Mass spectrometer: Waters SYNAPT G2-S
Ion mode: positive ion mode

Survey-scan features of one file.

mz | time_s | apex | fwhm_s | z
308.182 | 629 | 2.6e2 | 12 | -
269.298 | 629 | 2.5e2 | 8 | -
350.108 | 629 | 2.2e2 | 9 | -
199.105 | 631 | 2.8e2 | 9 | -
836.210 | 631 | 2.7e2 | 8 | -
310.161 | 632 | 4.8e2 | 13 | -
688.193 | 632 | 3.4e2 | 15 | -
753.635 | 632 | 2.2e2 | 19 | -
338.156 | 632 | 2.1e2 | 31 | -
209.149 | 633 | 3.3e2 | 7 | -
299.143 | 634 | 2.8e2 | 21 | -
146.079 | 636 | 2.4e2 | 95 | -
363.366 | 636 | 2.2e2 | 14 | -
386.117 | 639 | 3.7e2 | 17 | -
277.120 | 639 | 2.3e2 | 7 | -
269.105 | 639 | 2.2e2 | 6 | -
311.130 | 640 | 2.4e2 | 5 | -
667.575 | 641 | 2.1e2 | 7 | -
793.661 | 642 | 2.9e2 | 46 | -
538.152 | 642 | 2.6e2 | 12 | -
103.954 | 643 | 3.7e2 | 22 | -
414.165 | 643 | 3.0e2 | 12 | -
763.198 | 643 | 2.6e2 | 9 | -
501.193 | 643 | 2.3e2 | 28 | -
814.588 | 644 | 2.1e2 | 9 | -
766.637 | 645 | 2.9e2 | 7 | -
312.150 | 647 | 4.6e2 | 14 | -
691.580 | 647 | 4.6e2 | 7 | -
681.570 | 647 | 4.1e2 | 10 | -
376.099 | 647 | 3.8e2 | 6 | -
739.613 | 647 | 3.6e2 | 17 | -
682.567 | 647 | 3.2e2 | 24 | -
338.155 | 647 | 2.6e2 | 19 | -
836.229 | 648 | 4.6e2 | 11 | -
253.145 | 648 | 3.7e2 | 18 | -
272.090 | 648 | 2.6e2 | 27 | -
224.124 | 648 | 2.4e2 | 30 | -
488.197 | 648 | 2.4e2 | 15 | -
286.068 | 648 | 2.2e2 | 44 | -
468.382 | 648 | 2.1e2 | 30 | -
